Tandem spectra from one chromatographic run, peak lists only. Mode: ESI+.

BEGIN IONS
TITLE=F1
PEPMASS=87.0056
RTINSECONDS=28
55.935 100
56.963 58
57.050 100
END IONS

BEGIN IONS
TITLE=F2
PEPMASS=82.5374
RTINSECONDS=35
56.966 13
58.998 54
59.938 27
59.996 10
60.996 11
71.029 65
77.009 100
78.010 20
79.006 22
80.031 13
END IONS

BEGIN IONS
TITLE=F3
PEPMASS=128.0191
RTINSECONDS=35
55.935 5
82.014 4
97.007 6
100.023 6
105.005 18
118.035 31
123.014 100
124.014 12
125.012 5
128.021 5
END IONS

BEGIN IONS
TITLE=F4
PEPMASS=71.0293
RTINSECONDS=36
49.988 12
58.997 100
59.494 11
60.996 8
68.506 6
68.526 30
71.029 56
END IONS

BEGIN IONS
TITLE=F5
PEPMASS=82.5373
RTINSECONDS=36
56.964 30
57.962 24
58.999 67
60.959 14
60.995 15
71.029 41
77.010 100
78.010 18
80.034 58
81.031 20
END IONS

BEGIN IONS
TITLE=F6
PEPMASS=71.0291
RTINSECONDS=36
49.344 8
49.988 7
58.998 57
59.520 9
61.880 5
67.997 7
68.526 100
68.993 8
69.448 6
71.029 52
END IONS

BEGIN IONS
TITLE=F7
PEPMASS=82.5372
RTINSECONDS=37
49.988 11
58.998 57
60.996 24
68.001 14
71.031 40
72.030 9
77.008 100
78.010 48
79.007 22
81.034 19
END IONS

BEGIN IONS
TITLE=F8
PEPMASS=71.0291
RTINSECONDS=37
49.988 6
58.998 100
59.521 14
59.996 5
67.997 4
68.004 8
68.118 5
68.526 86
68.619 4
71.030 37
END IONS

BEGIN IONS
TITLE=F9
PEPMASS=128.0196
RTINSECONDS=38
86.992 2
100.025 3
105.003 11
118.035 38
119.036 5
120.033 3
123.014 100
124.015 13
125.011 10
128.018 3
END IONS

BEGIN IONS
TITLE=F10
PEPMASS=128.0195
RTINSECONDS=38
86.993 3
100.024 3
105.003 13
118.035 34
119.037 4
120.035 2
123.013 100
124.014 12
125.011 8
128.019 3
END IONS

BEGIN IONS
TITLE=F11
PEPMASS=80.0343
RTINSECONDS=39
56.964 47
58.997 100
69.882 24
77.009 87
80.032 24
END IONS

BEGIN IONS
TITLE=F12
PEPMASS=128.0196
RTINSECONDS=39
86.991 4
100.024 4
105.003 13
118.035 35
119.034 3
120.031 3
123.013 100
124.016 7
125.012 8
128.019 3
END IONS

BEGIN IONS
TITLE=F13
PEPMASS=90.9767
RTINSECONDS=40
58.998 52
60.992 13
71.029 24
72.080 33
77.008 100
79.006 11
82.014 10
83.017 8
88.006 9
END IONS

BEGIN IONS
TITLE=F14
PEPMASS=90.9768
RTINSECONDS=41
51.053 36
58.997 100
77.009 96
END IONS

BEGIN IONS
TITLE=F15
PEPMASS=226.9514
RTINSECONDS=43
46.064 5
80.948 6
90.976 100
98.921 4
104.993 12
112.896 4
119.006 5
127.044 4
158.967 4
221.998 4
END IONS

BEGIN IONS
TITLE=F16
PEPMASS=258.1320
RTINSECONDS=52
115.039 3
155.067 14
157.013 3
171.062 100
172.066 10
189.038 3
228.144 3
229.031 7
229.047 4
258.132 15
END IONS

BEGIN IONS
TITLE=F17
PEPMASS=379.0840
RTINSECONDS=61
125.021 100
126.025 4
143.031 3
187.021 10
201.037 57
202.040 4
245.049 5
END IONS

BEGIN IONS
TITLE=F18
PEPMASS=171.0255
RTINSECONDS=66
78.999 54
90.904 43
97.008 93
97.028 49
108.915 40
120.027 37
125.961 41
142.051 100
146.968 39
148.018 40
END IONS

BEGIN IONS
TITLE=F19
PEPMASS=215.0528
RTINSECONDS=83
90.903 26
96.020 52
108.918 17
128.008 100
139.035 39
146.959 16
157.050 24
167.955 22
169.040 15
194.944 19
END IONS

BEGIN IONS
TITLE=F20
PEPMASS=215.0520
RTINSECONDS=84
53.002 14
92.900 14
96.018 34
99.047 18
128.008 100
139.036 17
146.020 19
146.960 17
157.045 18
167.954 19
END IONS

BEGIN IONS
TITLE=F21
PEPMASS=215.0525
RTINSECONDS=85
81.074 22
92.903 12
96.018 35
126.923 19
128.009 100
139.035 27
146.961 13
167.949 23
169.041 14
178.931 22
END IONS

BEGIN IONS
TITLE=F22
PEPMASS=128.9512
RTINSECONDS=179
45.033 18
55.934 56
71.930 15
88.074 38
97.008 100
108.964 16
110.060 21
123.944 16
125.952 17
127.085 18
END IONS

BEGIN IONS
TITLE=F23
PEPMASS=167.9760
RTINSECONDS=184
80.944 19
84.960 61
99.957 18
115.053 44
116.966 87
134.068 37
138.992 100
144.966 36
157.990 30
162.012 22
END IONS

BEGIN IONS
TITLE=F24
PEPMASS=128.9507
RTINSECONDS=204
55.934 16
67.040 17
70.064 13
74.937 12
82.066 28
84.067 14
89.941 12
97.007 100
110.063 34
125.961 14
END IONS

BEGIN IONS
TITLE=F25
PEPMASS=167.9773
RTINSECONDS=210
80.946 25
84.959 55
98.957 20
115.053 21
116.967 100
120.976 21
132.958 19
138.990 47
138.999 28
144.001 25
END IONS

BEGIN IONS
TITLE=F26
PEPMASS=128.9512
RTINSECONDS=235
55.934 34
82.067 30
84.043 11
84.959 8
94.989 7
97.008 100
100.080 24
111.027 15
123.944 9
124.972 6
END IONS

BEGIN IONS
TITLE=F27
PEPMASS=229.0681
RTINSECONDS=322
90.947 30
108.957 45
118.941 32
123.947 78
136.952 68
146.963 89
153.956 32
154.964 28
181.094 41
181.953 100
END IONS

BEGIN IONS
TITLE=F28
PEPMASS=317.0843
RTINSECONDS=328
135.046 15
141.026 17
169.014 22
211.022 100
213.072 18
225.045 15
225.056 14
228.005 12
285.061 45
286.068 14
END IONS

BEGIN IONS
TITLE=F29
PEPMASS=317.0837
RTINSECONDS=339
129.052 12
139.043 16
141.015 11
151.054 14
211.020 100
237.041 28
238.937 13
246.975 18
285.062 28
317.084 17
END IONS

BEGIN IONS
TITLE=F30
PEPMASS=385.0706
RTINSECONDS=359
193.059 45
234.022 36
241.039 33
265.032 39
283.047 32
283.980 29
293.026 100
322.042 33
322.052 30
325.063 37
END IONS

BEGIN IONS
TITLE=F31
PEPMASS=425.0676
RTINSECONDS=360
57.037 13
216.147 12
277.027 14
277.037 26
319.052 19
337.054 33
385.938 13
407.067 17
407.081 15
425.074 100
END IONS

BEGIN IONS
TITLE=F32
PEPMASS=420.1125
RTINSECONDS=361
193.047 27
206.022 30
221.043 29
261.004 27
265.031 37
293.027 68
325.055 100
353.054 50
353.068 33
385.089 48
END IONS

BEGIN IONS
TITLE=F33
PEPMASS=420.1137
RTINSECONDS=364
193.047 32
237.038 41
261.004 40
265.035 88
283.044 47
293.028 100
321.024 44
325.056 92
353.048 80
385.075 38
END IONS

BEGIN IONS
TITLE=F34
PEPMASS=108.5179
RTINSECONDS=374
79.055 13
87.004 100
88.953 13
90.947 39
95.011 14
96.009 28
97.008 43
99.952 24
105.003 15
106.960 20
END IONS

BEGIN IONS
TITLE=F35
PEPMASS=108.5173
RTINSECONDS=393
79.056 5
87.004 100
88.004 4
90.947 25
96.011 26
97.009 11
99.948 14
100.945 6
106.013 5
106.962 11
END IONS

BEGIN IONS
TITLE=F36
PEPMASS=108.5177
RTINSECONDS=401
55.935 15
72.937 42
87.005 100
90.945 10
96.010 20
97.007 15
99.947 15
99.962 8
106.014 12
106.964 14
END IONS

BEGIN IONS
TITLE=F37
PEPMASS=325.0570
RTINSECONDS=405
137.061 18
163.038 26
178.026 29
179.031 31
179.040 33
189.017 16
193.047 27
221.043 100
249.043 17
311.043 25
END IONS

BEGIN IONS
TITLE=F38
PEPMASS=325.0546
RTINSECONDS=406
109.030 28
163.038 30
178.026 19
179.032 41
189.020 30
193.049 70
193.058 45
221.044 100
222.052 28
249.038 27
END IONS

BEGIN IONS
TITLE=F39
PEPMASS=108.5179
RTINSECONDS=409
56.964 7
57.934 7
72.937 14
80.040 7
87.004 100
90.948 16
95.013 10
96.011 24
97.010 11
106.013 7
END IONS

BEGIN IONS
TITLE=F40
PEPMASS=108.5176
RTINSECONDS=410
55.933 7
64.956 8
72.935 18
87.004 100
90.951 22
93.002 9
95.011 12
97.009 19
97.069 11
99.950 16
END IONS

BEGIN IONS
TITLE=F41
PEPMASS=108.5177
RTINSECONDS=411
55.934 24
72.939 20
87.005 100
90.948 29
96.011 22
97.010 23
97.935 31
99.949 24
106.016 41
106.966 12
END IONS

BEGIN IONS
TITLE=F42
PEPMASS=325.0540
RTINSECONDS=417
136.015 22
137.064 23
150.031 56
151.038 36
179.035 100
193.049 74
223.026 46
279.060 36
311.039 67
312.050 23
END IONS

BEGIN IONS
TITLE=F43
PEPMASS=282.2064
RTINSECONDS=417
55.053 25
81.069 32
95.087 33
107.085 30
124.081 25
147.117 23
236.201 27
251.025 25
252.193 34
282.204 100
END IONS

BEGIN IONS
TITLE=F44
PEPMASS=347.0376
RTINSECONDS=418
146.037 20
165.114 17
194.983 21
205.879 16
249.161 18
277.000 16
303.053 23
330.206 15
341.844 24
347.038 100
END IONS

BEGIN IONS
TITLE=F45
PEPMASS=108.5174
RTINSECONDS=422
55.934 24
63.036 12
72.936 10
87.004 100
87.061 10
88.953 8
96.009 45
97.009 21
99.948 39
106.963 8
END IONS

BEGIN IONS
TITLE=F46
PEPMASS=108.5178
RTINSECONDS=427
55.018 6
55.934 11
72.937 10
81.936 7
87.004 100
89.938 7
90.950 33
96.009 20
97.009 16
99.948 9
END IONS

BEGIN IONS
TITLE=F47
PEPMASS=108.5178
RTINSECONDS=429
55.936 19
56.965 12
72.936 24
81.943 10
87.004 100
90.948 37
94.015 16
95.010 16
96.010 29
97.008 20
END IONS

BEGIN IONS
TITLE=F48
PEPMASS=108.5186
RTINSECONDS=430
69.033 9
72.938 12
84.948 9
86.005 13
87.004 100
88.955 11
90.948 45
96.009 54
97.010 18
106.015 17
END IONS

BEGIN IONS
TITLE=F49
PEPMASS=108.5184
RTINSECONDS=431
58.960 13
70.041 15
72.937 13
81.936 13
87.004 100
90.947 50
96.011 28
97.007 12
99.949 27
100.948 13
END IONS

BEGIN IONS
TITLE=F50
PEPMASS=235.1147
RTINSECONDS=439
74.931 24
77.005 42
81.069 34
91.053 100
95.016 35
113.030 24
117.071 50
147.121 23
171.929 22
203.939 46
END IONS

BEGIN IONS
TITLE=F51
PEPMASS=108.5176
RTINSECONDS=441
55.933 10
72.938 24
86.008 8
87.004 100
88.023 10
90.948 38
96.009 29
97.010 15
99.947 16
106.015 26
END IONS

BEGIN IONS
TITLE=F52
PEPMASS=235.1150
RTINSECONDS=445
77.004 21
81.068 15
91.054 100
95.016 59
113.027 21
117.071 39
136.042 18
136.057 11
153.011 12
169.958 16
END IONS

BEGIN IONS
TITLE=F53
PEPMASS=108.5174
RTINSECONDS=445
72.937 28
86.008 7
87.004 100
87.044 7
88.951 12
90.947 22
96.010 27
97.009 36
99.952 16
106.016 21
END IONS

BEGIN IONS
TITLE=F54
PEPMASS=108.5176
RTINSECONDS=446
55.934 11
82.069 7
87.005 100
90.948 28
91.056 9
96.010 24
97.009 39
99.950 39
106.015 10
106.963 9
END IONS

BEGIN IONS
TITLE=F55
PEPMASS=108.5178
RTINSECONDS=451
57.935 18
72.937 14
86.008 22
87.005 100
87.080 14
90.946 49
96.009 32
97.009 20
99.952 18
106.014 41
END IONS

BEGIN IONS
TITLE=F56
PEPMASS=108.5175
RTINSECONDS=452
56.966 15
57.935 24
87.005 100
90.947 41
93.061 27
96.009 29
97.010 17
99.949 27
105.015 20
106.018 22
END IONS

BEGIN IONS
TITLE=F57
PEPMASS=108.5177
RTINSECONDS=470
55.934 14
56.964 11
72.937 21
77.999 9
87.004 100
90.948 30
96.014 27
97.009 16
99.947 13
99.954 12
END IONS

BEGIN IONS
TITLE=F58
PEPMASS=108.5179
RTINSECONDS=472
56.964 14
57.935 13
72.941 25
87.004 100
90.950 35
96.010 28
97.009 47
97.992 13
99.946 14
106.967 14
END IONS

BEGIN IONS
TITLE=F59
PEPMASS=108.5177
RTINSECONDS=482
55.934 19
56.964 11
87.004 100
88.072 14
90.948 16
90.953 21
96.012 18
97.010 41
99.952 19
106.014 10
END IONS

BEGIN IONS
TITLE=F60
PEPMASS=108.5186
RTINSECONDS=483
55.936 9
57.935 11
72.937 13
86.011 11
87.004 100
90.948 24
96.010 34
97.011 22
98.013 10
106.015 15
END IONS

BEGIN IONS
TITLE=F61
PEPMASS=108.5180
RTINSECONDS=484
57.962 18
60.044 12
81.935 16
87.005 100
90.948 36
96.010 26
97.010 36
99.047 8
99.948 10
106.015 21
END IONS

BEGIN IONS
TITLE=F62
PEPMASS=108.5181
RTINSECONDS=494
55.935 13
63.927 6
72.937 8
87.005 100
90.948 41
91.049 12
96.010 26
97.010 34
99.949 26
106.015 18
END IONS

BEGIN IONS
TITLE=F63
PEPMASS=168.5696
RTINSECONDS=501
84.957 75
97.008 62
114.953 55
115.058 54
120.982 45
130.012 48
137.049 45
138.989 100
139.095 49
148.025 51
END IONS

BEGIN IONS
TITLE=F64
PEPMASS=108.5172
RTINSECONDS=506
55.936 8
57.936 16
68.994 9
72.936 13
87.004 100
96.009 24
97.010 15
99.948 9
99.951 8
106.016 18
END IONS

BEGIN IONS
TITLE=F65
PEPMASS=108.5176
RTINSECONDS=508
55.935 9
71.938 9
87.004 100
90.948 10
96.010 45
96.976 9
97.010 30
99.947 10
105.014 9
106.015 21
END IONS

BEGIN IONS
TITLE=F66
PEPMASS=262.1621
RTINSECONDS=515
79.021 12
91.054 37
95.016 9
117.071 22
129.069 9
203.126 100
203.182 8
204.129 21
205.124 5
219.116 6
END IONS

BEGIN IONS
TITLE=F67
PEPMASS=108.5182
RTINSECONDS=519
55.013 34
55.934 36
57.935 29
74.996 28
87.004 100
90.947 48
96.010 61
97.009 68
101.958 25
106.015 38
END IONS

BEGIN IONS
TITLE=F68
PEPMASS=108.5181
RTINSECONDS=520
48.986 12
55.934 18
57.934 13
72.938 19
87.004 100
90.947 30
96.009 17
96.991 16
97.010 63
98.963 16
END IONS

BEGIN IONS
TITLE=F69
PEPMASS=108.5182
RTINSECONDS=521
57.934 22
72.937 16
77.999 22
87.004 100
90.950 36
94.010 14
96.010 45
97.009 62
99.947 17
106.015 54
END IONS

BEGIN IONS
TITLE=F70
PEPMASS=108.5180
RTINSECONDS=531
72.938 16
86.008 17
87.004 100
90.948 38
92.058 13
96.010 52
97.007 16
98.965 17
105.017 21
106.017 15
END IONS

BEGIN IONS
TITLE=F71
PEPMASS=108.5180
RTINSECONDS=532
53.038 11
57.935 24
72.936 28
87.004 100
90.948 18
96.009 42
97.010 66
97.991 9
99.948 22
106.018 11
END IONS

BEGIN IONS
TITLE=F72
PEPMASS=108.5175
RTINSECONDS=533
81.048 11
87.004 100
87.909 7
90.946 23
96.009 24
97.009 39
99.950 11
100.068 9
105.015 7
106.014 20
END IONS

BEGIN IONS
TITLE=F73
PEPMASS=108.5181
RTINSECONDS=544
57.933 10
72.937 11
86.009 12
87.004 100
90.948 23
96.010 26
97.010 41
97.928 11
99.947 16
106.015 20
END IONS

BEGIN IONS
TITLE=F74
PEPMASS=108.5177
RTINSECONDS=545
55.933 14
57.933 22
87.004 100
88.003 29
90.947 28
96.010 42
97.010 44
99.950 18
106.015 40
106.964 16
END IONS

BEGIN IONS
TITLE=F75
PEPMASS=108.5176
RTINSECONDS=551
56.964 23
57.935 22
67.058 25
72.941 20
87.004 100
93.954 16
96.011 26
97.008 28
99.948 19
106.016 25
END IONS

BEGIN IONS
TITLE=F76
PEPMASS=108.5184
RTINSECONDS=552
72.936 9
81.940 13
87.004 100
90.947 17
93.056 10
96.010 76
97.009 30
99.949 16
106.015 38
106.036 17
END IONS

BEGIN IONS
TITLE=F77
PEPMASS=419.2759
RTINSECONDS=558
199.096 75
249.147 50
267.157 44
387.252 97
387.260 100
388.249 26
388.265 20
401.258 32
402.265 31
419.276 59
END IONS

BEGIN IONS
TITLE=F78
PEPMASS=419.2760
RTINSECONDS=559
199.094 100
249.147 25
267.155 25
267.164 26
319.184 55
361.238 21
387.259 92
388.258 17
401.270 47
419.280 68
END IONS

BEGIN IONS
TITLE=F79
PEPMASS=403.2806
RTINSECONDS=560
81.070 1
86.100 1
91.059 1
142.123 1
167.018 1
183.128 1
339.130 1
401.239 1
401.264 1
403.281 100
END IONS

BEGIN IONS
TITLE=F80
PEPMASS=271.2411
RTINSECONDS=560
81.070 66
91.054 54
93.070 74
95.085 87
105.070 100
107.086 91
109.101 70
119.085 89
121.101 92
159.118 70
END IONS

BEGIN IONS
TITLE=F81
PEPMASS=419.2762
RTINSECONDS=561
83.010 17
199.093 100
214.078 11
249.149 31
267.156 24
319.187 73
387.254 33
401.277 38
402.279 12
419.279 63
END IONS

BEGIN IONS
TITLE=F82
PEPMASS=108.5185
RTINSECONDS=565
53.906 14
55.053 19
55.935 14
57.935 22
87.005 100
90.947 28
91.054 21
96.011 41
97.010 64
99.947 34
END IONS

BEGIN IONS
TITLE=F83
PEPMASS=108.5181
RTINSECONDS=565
72.937 32
87.005 100
90.948 46
93.958 21
96.009 44
96.017 26
97.009 60
99.950 21
102.956 26
106.013 55
END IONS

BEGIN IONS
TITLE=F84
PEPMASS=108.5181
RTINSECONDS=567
72.935 20
75.000 25
86.011 30
87.004 100
91.049 28
96.009 39
97.000 21
97.010 67
99.947 41
106.014 39
END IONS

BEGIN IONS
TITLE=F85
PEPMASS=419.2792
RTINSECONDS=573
98.033 24
121.062 100
130.023 56
161.133 30
225.107 32
251.126 30
251.140 34
333.204 33
401.273 72
419.274 90
END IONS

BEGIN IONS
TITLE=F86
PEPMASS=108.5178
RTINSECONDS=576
55.935 24
68.053 24
87.004 100
90.948 29
96.011 47
97.010 72
98.019 20
98.958 22
99.949 38
106.015 71
END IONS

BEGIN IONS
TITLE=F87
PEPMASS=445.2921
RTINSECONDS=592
95.086 1
119.087 1
159.065 1
269.222 1
269.238 1
385.269 18
386.276 4
387.280 1
443.356 1
445.292 100
END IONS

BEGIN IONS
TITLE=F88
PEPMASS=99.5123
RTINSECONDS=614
46.050 14
46.065 34
57.933 18
58.067 53
59.058 27
59.065 100
59.957 21
74.095 27
74.938 16
98.008 21
END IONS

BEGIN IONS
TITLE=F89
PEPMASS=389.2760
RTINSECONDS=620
57.069 7
90.915 3
95.082 3
102.953 6
104.969 27
122.978 23
122.987 3
214.167 4
387.262 4
389.274 100
END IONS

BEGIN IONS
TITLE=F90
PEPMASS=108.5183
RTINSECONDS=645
57.934 73
75.000 28
79.055 24
87.004 24
88.000 47
88.060 22
97.010 100
97.958 20
99.013 20
106.016 45
END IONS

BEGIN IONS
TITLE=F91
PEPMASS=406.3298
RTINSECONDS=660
95.086 1
100.111 1
137.095 1
323.213 1
360.323 57
361.326 12
361.336 13
406.329 100
END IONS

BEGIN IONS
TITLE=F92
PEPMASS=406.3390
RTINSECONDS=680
97.065 12
125.059 17
147.118 16
193.127 15
213.154 18
234.140 20
295.182 11
360.319 100
361.333 13
406.335 58
END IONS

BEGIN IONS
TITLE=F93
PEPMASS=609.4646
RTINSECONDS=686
81.070 52
109.102 58
119.088 53
133.106 61
147.117 79
161.135 90
173.131 55
241.193 64
259.207 72
333.249 100
END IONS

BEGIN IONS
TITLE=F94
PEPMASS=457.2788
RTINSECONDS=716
95.088 4
121.104 3
126.124 3
127.113 2
178.163 3
198.192 3
201.164 6
205.197 5
313.160 3
457.275 100
END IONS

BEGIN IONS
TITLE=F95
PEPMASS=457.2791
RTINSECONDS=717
57.069 3
107.083 3
132.094 4
137.134 2
154.157 4
155.164 3
250.222 3
260.202 3
314.176 4
457.275 100
END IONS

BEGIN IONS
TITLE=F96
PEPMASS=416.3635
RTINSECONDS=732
122.073 3
123.082 3
150.069 10
151.076 100
152.079 8
177.092 11
191.107 18
192.108 3
205.123 6
416.364 17
END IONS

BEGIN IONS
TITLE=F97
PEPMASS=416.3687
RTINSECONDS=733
123.080 4
150.068 11
151.075 100
152.077 10
165.091 5
173.097 5
177.093 8
191.105 16
205.120 6
416.366 22
END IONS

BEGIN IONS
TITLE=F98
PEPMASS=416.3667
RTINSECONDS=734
85.108 4
109.066 5
150.068 15
151.075 100
152.082 14
177.092 11
191.108 14
205.124 7
205.131 6
416.365 30
END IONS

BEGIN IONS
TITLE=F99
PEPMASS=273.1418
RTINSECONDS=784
57.931 14
106.065 15
109.071 12
166.063 18
167.072 48
180.083 100
181.085 43
203.075 16
258.113 16
273.143 41
END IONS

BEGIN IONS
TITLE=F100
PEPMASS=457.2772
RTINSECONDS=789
108.089 2
220.895 1
232.852 1
249.791 1
263.768 1
264.966 1
275.203 1
313.159 2
394.075 3
457.277 100
END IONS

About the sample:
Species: Dictyotales
Instrument: UHPLC-ESI-MS qTof
Preparation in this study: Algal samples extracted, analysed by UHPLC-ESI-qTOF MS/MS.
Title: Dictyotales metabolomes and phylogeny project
